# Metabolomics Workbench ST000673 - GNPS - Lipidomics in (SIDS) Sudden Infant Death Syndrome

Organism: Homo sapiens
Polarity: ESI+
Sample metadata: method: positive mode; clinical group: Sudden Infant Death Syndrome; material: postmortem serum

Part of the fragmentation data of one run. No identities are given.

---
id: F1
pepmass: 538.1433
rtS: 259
data:
  191.0026: 6
  207.0317: 48
  223.0637: 100
  225.0424: 3
  281.0512: 81
  297.0870: 11
  299.0612: 16
  397.3534: 4
  397.3779: 7
  503.1073: 9
  521.1223: 49
  521.5305: 5
  538.1450: 39

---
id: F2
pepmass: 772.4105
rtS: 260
data:
  283.1698: 3
  535.2038: 4
  579.2637: 11
  643.2583: 8
  699.3216: 100
  755.3839: 45
  772.4112: 32

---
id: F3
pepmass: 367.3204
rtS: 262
data:
  88.1136: 5
  127.0868: 1
  212.1402: 2
  238.1582: 2
  263.0162: 2
  266.1826: 1
  279.0957: 5
  280.0953: 14
  280.1616: 2
  280.1991: 2
  325.1873: 2
  349.3315: 4
  350.3055: 4
  367.3193: 100

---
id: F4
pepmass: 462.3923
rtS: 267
data:
  166.0844: 3
  179.0005: 11
  247.0610: 7
  341.0252: 4
  417.3771: 3
  427.2527: 100
  427.3545: 5
  444.3858: 46
  445.1186: 4
  445.2580: 5
  462.3945: 46

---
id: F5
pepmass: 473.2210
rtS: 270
data:
  147.0200: 12
  147.1166: 4
  165.0302: 6
  210.9920: 4
  229.0018: 5
  305.0345: 5
  361.0965: 12
  417.1596: 100
  473.2216: 40

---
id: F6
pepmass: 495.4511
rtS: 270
data:
  59.0650: 27
  224.0553: 9
  225.0599: 3
  339.3420: 7
  402.0641: 2
  413.2683: 55
  413.2941: 3
  436.3128: 37
  439.1396: 8
  478.3453: 10
  495.4483: 100

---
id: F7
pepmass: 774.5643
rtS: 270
data:
  184.0737: 25
  756.5546: 79
  774.5597: 100

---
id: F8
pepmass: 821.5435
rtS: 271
data:
  184.0730: 8
  219.1721: 11
  350.1695: 17
  384.1505: 5
  385.1473: 3
  568.3367: 12
  602.3007: 4
  603.3387: 3
  655.3717: 3
  761.3821: 4
  786.5075: 42
  786.5512: 5
  804.5446: 3
  821.5539: 100

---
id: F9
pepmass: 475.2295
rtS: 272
data:
  147.0205: 6
  362.1017: 5
  363.1053: 8
  417.1610: 5
  418.1623: 28
  419.1659: 100
  475.2283: 61

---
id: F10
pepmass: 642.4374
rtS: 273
data:
  119.0855: 22
  385.2915: 6
  487.3361: 3
  491.3389: 4
  505.3486: 12
  625.4077: 100
  642.4349: 55

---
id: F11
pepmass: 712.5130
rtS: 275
data:
  88.0749: 1
  88.1140: 15
  89.1187: 1
  616.1603: 1
  625.4161: 4
  627.4283: 3
  668.4048: 1
  677.4586: 1
  694.3619: 2
  712.5129: 100

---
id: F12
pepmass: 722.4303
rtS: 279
data:
  102.1285: 19
  509.1843: 8
  565.2466: 6
  621.3100: 100
  722.4235: 98

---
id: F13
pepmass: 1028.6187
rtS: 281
data:
  509.1875: 5
  565.2495: 8
  621.3091: 100
  638.3372: 37
  1028.6116: 14

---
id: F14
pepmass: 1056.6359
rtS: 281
data:
  509.1846: 5
  565.2445: 7
  621.3102: 100
  638.3364: 36
  1056.6404: 12

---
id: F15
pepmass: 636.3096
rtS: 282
data:
  184.0712: 4
  337.1509: 6
  509.1881: 26
  565.2285: 8
  576.4324: 4
  619.3048: 15
  621.2794: 29
  621.3045: 100
  621.3311: 21
  636.3027: 28

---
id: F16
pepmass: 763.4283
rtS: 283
data:
  143.1183: 13
  143.1544: 100
  616.1728: 16
  621.3114: 4
  643.2941: 6
  703.3038: 25
  703.4198: 4
  722.2521: 6

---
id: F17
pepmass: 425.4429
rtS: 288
data:
  88.1136: 100
  89.0602: 6
  133.0873: 8
  149.0226: 4
  155.0312: 6
  239.1501: 34
  240.1525: 30
  299.1801: 8
  326.2946: 4
  326.3416: 5
  338.3427: 61
  408.3415: 24
  408.3919: 9
  425.4469: 69

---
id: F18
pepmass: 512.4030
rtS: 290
data:
  125.0590: 12
  133.0874: 21
  177.1125: 17
  327.2018: 100
  373.3496: 16
  375.3291: 33
  389.3447: 13
  391.3571: 23
  407.3547: 69
  417.3371: 24
  421.3718: 15
  435.3486: 78
  449.3627: 24
  495.3738: 51

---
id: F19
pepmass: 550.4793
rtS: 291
data:
  88.1136: 41
  132.1391: 5
  165.0909: 9
  427.3625: 2
  429.3738: 5
  469.4556: 3
  490.2668: 2
  497.4429: 4
  507.3706: 2
  515.4074: 3
  515.4343: 2
  532.4136: 5
  533.4667: 4
  550.4821: 100

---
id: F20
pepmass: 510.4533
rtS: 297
data:
  85.0296: 3
  85.1001: 1
  88.1128: 13
  184.0720: 8
  423.3844: 2
  451.3697: 11
  451.3928: 3
  469.3840: 42
  475.4427: 3
  493.4710: 5
  493.4898: 4
  510.4494: 100

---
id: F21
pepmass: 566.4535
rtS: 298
data:
  104.1080: 4
  184.0746: 2
  381.1288: 1
  399.2924: 2
  437.1931: 6
  493.2483: 10
  548.5137: 1
  549.3123: 36
  566.4548: 100

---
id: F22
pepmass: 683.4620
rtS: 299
data:
  59.0627: 8
  255.1280: 5
  404.1614: 7
  413.2714: 11
  500.4371: 6
  545.2874: 8
  621.4148: 10
  623.3084: 20
  623.3336: 8
  623.4310: 26
  623.4527: 25
  624.4637: 12
  653.3306: 8
  683.4663: 100

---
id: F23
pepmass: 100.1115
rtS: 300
data:
  55.0573: 98
  59.0650: 3
  83.0873: 74
  100.1139: 100

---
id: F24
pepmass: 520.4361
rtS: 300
data:
  88.0777: 4
  88.1136: 81
  102.1302: 4
  133.0850: 4
  430.3776: 3
  485.3897: 3
  485.4278: 3
  503.3004: 8
  520.4337: 100

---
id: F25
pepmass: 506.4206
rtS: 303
data:
  74.0975: 15
  88.1137: 50
  100.1077: 4
  419.2120: 3
  506.4268: 100

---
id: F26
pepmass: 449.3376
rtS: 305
data:
  59.0625: 50
  350.3405: 2
  449.3400: 100

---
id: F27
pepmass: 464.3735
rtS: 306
data:
  74.0980: 54
  88.1118: 3
  149.0228: 6
  165.0916: 4
  171.1415: 2
  343.0193: 9
  404.3666: 2
  417.3274: 3
  423.2649: 3
  429.3830: 9
  446.3739: 2
  447.3459: 7
  447.3751: 3
  464.3780: 100

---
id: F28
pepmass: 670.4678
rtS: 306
data:
  119.0852: 17
  239.2370: 10
  385.2908: 27
  495.4038: 3
  501.3448: 7
  501.3637: 12
  519.3640: 46
  585.4803: 6
  617.1777: 4
  635.4816: 3
  653.4529: 100
  653.5317: 5
  670.4645: 46

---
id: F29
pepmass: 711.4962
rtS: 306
data:
  59.0627: 55
  88.1156: 45
  184.0730: 45
  455.1479: 24
  571.1873: 100
  615.1964: 42
  616.1578: 55
  675.5471: 44

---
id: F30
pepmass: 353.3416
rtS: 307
data:
  59.0673: 8
  69.0689: 13
  69.0751: 34
  127.0817: 36
  280.0922: 27
  285.2775: 100
  293.1573: 28
  336.2741: 10
